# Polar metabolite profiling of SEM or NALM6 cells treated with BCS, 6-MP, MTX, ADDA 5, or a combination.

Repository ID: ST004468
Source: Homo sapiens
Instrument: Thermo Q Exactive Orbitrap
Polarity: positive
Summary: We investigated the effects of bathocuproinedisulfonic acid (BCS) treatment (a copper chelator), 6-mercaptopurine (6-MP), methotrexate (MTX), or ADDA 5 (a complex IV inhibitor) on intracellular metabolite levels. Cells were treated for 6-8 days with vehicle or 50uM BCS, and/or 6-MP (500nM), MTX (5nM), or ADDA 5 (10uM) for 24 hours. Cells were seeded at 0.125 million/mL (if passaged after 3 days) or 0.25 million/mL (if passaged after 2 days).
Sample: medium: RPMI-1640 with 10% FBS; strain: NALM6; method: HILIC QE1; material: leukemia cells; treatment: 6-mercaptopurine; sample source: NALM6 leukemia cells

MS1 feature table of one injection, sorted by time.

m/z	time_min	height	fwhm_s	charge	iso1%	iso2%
359.108	6.10	8.2e5	27	-	-	-
452.075	6.10	8.1e5	10	-	-	-
199.071	6.10	8.0e5	16	-	-	-
386.119	6.10	7.9e5	11	-	-	-
298.053	6.10	7.6e5	11	-	-	-
391.134	6.10	7.1e5	10	-	-	-
277.102	6.10	6.7e5	19	-	-	-
328.077	6.10	6.5e5	13	-	-	-
343.113	6.10	6.5e5	16	-	-	-
415.097	6.10	6.1e5	18	-	-	-
419.129	6.10	5.9e5	18	-	-	-
228.050	6.10	5.6e5	16	-	-	-
124.099	6.10	5.2e5	24	-	-	-
286.103	6.10	4.9e5	11	-	-	-
380.090	6.10	4.7e5	13	-	-	-
317.097	6.10	4.7e5	16	-	-	-
261.144	6.10	4.7e5	10	-	-	-
241.081	6.10	4.5e5	27	-	-	-
396.085	6.10	4.4e5	16	-	-	-
385.087	6.10	4.3e5	11	-	-	-
103.058	6.10	4.2e5	27	-	-	-
424.080	6.10	4.1e5	10	-	-	-
272.087	6.10	4.1e5	13	-	-	-
389.118	6.10	4.0e5	18	-	-	-
187.107	6.10	3.6e5	14	-	-	-
772.067	6.10	3.4e5	8	-	-	-
242.113	6.10	3.2e5	16	-	-	-
375.103	6.10	3.1e5	19	-	-	-
404.129	6.10	3.0e5	18	-	-	-
279.058	6.10	3.0e5	16	-	-	-
367.059	6.10	2.9e5	14	-	-	-
540.091	6.10	2.8e5	10	-	-	-
217.118	6.10	2.8e5	11	-	-	-
395.129	6.10	2.5e5	19	-	-	-
356.108	6.10	2.4e5	30	-	-	-
274.079	6.10	2.3e5	11	-	-	-
417.075	6.10	2.3e5	37	-	-	-
297.070	6.10	2.2e5	24	-	-	-
172.024	6.10	2.2e5	14	-	-	-
258.108	6.10	2.0e5	19	-	-	-
332.097	6.10	2.0e5	11	-	-	-
416.129	6.10	1.9e5	14	-	-	-
372.139	6.10	1.9e5	10	-	-	-
323.087	6.10	1.9e5	11	-	-	-
190.107	6.10	1.7e5	61	-	-	-
325.102	6.10	1.6e5	6	-	-	-
482.085	6.10	1.4e5	11	-	-	-
403.079	6.13	7.5e5	16	-	-	-
124.063	6.13	6.4e5	11	-	-	-
385.069	6.13	4.5e5	18	-	-	-
340.113	6.13	4.2e5	18	-	-	-
438.124	6.13	3.6e5	10	-	-	-
165.065	6.13	3.5e5	24	-	-	-
177.065	6.13	3.3e5	35	-	-	-
425.140	6.13	3.2e5	8	-	-	-
423.048	6.13	2.9e5	10	-	-	-
181.060	6.13	2.8e5	24	-	-	-
186.039	6.13	2.6e5	13	-	-	-
301.102	6.13	2.6e5	21	-	-	-
357.092	6.13	2.6e5	18	-	-	-
272.076	6.13	2.6e5	24	-	-	-
474.063	6.13	2.5e5	13	-	-	-
228.097	6.13	2.1e5	18	-	-	-
291.082	6.13	2.0e5	19	-	-	-
396.113	6.13	2.0e5	8	-	-	-
182.092	6.13	1.8e5	16	-	-	-
335.107	6.13	1.8e5	8	-	-	-
360.139	6.13	1.7e5	10	-	-	-
215.054	6.16	7.6e5	27	-	-	-
167.038	6.16	5.4e5	16	-	-	-
438.059	6.16	4.4e5	18	-	-	-
640.035	6.16	4.2e5	8	-	-	-
403.097	6.16	3.7e5	16	-	-	-
512.096	6.16	3.0e5	10	-	-	-
605.063	6.16	2.8e5	13	-	-	-
399.103	6.16	2.7e5	18	-	-	-
445.108	6.16	2.6e5	11	-	-	-
786.162	6.16	2.3e5	6	-	-	-
344.097	6.16	2.0e5	14	-	-	-
527.095	6.16	1.9e5	11	-	-	-
427.098	6.16	1.9e5	8	-	-	-
150.055	6.16	1.9e5	80	-	-	-
150.102	6.16	1.8e5	24	-	-	-
390.102	6.16	1.7e5	27	-	-	-
542.105	6.16	1.6e5	11	-	-	-
183.040	6.16	1.6e5	10	-	-	-
268.092	6.16	1.5e5	14	-	-	-
204.086	6.18	9.3e5	61	-	-	-
213.086	6.18	9.3e5	21	-	-	-
211.071	6.18	9.1e5	18	-	-	-
164.055	6.18	8.7e5	19	-	-	-
230.065	6.18	8.4e5	101	-	-	-
228.061	6.18	8.2e5	16	-	-	-
344.108	6.18	7.9e5	16	-	-	-
319.065	6.18	6.9e5	19	-	-	-
156.065	6.18	6.8e5	21	-	-	-
316.065	6.18	6.2e5	19	-	-	-
169.060	6.18	6.0e5	18	-	-	-
201.050	6.18	5.3e5	43	-	-	-
321.128	6.18	5.0e5	18	-	-	-
176.091	6.18	4.7e5	26	-	-	-
313.102	6.18	4.6e5	40	-	-	-
331.113	6.18	4.6e5	21	-	-	-
302.098	6.18	4.5e5	10	-	-	-
120.062	6.18	4.5e5	16	-	-	-
109.039	6.18	4.4e5	14	-	-	-
414.096	6.18	4.2e5	16	-	-	-
341.097	6.18	4.2e5	19	-	-	-
329.097	6.18	4.1e5	18	-	-	-
313.066	6.18	3.8e5	10	-	-	-
371.108	6.18	3.7e5	13	-	-	-
690.014	6.18	3.6e5	18	-	-	-
362.108	6.18	3.5e5	19	-	-	-
379.106	6.18	3.3e5	22	-	-	-
121.062	6.18	3.2e5	26	-	-	-
433.107	6.18	3.1e5	18	-	-	-
256.081	6.18	3.1e5	11	-	-	-
116.066	6.18	3.1e5	30	-	-	-
161.092	6.18	3.0e5	21	-	-	-
82.052	6.18	2.9e5	26	-	-	-
140.034	6.18	2.9e5	22	-	-	-
316.113	6.18	2.8e5	19	-	-	-
246.060	6.18	2.8e5	29	-	-	-
95.060	6.18	2.8e5	26	-	-	-
388.134	6.18	2.7e5	10	-	-	-
121.076	6.18	2.7e5	37	-	-	-
289.055	6.18	2.6e5	26	-	-	-
121.039	6.18	2.6e5	14	-	-	-
273.107	6.18	2.5e5	22	-	-	-
255.060	6.18	2.5e5	19	-	-	-
524.042	6.18	2.5e5	14	-	-	-
374.118	6.18	2.4e5	16	-	-	-
206.066	6.18	2.4e5	27	-	-	-
269.112	6.18	2.4e5	29	-	-	-
118.075	6.18	2.3e5	30	-	-	-
311.086	6.18	2.3e5	30	-	-	-
196.108	6.18	2.3e5	24	-	-	-
365.043	6.18	2.2e5	11	-	-	-
120.071	6.18	2.2e5	18	-	-	-
401.118	6.18	2.1e5	18	-	-	-
194.092	6.18	2.1e5	37	-	-	-
137.034	6.18	2.0e5	10	-	-	-
378.102	6.18	2.0e5	19	-	-	-
297.107	6.18	2.0e5	18	-	-	-
303.118	6.18	2.0e5	16	-	-	-
394.057	6.18	1.9e5	8	-	-	-
255.097	6.18	1.9e5	29	-	-	-
238.082	6.18	1.8e5	11	-	-	-
346.124	6.18	1.8e5	22	-	-	-
397.087	6.18	1.6e5	8	-	-	-
175.071	6.21	5.0e5	26	-	-	-
113.034	6.21	3.1e5	16	-	-	-
265.080	6.21	3.1e5	18	-	-	-
279.070	6.21	2.7e5	21	-	-	-
166.050	6.21	2.6e5	61	-	-	-
244.093	6.21	2.5e5	16	-	-	-
197.055	6.21	2.1e5	18	-	-	-
118.050	6.21	2.1e5	72	-	-	-
333.092	6.21	2.0e5	21	-	-	-
345.128	6.21	1.8e5	38	-	-	-
388.087	6.21	1.6e5	13	-	-	-
253.081	6.21	1.6e5	11	-	-	-
345.092	6.21	1.5e5	14	-	-	-
125.034	6.21	1.3e5	13	-	-	-
330.129	6.21	1.2e5	13	-	-	-
317.047	6.26	3.3e5	22	-	-	-
572.117	6.26	1.9e5	13	-	-	-
369.092	6.26	1.7e5	30	-	-	-
390.120	6.26	1.6e5	10	-	-	-
174.076	6.29	9.1e5	37	-	-	-
142.050	6.29	9.1e5	59	-	-	-
186.076	6.29	8.2e5	39	-	-	-
123.044	6.29	6.1e5	16	-	-	-
261.060	6.29	5.5e5	18	-	-	-
248.095	6.29	5.1e5	18	-	-	-
130.067	6.29	5.0e5	16	-	-	-
393.038	6.29	4.8e5	19	-	-	-
156.074	6.29	4.4e5	16	-	-	-
206.102	6.29	4.3e5	35	-	-	-
197.044	6.29	4.2e5	24	-	-	-
124.124	6.29	4.2e5	22	-	-	-
119.049	6.29	3.9e5	16	-	-	-
76.039	6.29	3.7e5	18	-	-	-
127.076	6.29	3.6e5	14	-	-	-
333.128	6.29	3.4e5	39	-	-	-
227.054	6.29	3.3e5	21	-	-	-
319.113	6.29	3.3e5	30	-	-	-
285.071	6.29	3.2e5	37	-	-	-
202.118	6.29	3.1e5	56	-	-	-
146.081	6.29	3.1e5	27	-	-	-
431.075	6.29	2.8e5	14	-	-	-
318.118	6.29	2.7e5	21	-	-	-
179.081	6.29	2.6e5	27	-	-	-
148.087	6.29	2.6e5	29	-	-	-
107.060	6.29	2.4e5	16	-	-	-
142.095	6.29	2.3e5	16	-	-	-
424.108	6.29	1.9e5	13	-	-	-
135.080	6.29	1.6e5	18	-	-	-
455.086	6.29	1.5e5	22	-	-	-
445.977	6.29	1.5e5	31	-	-	-
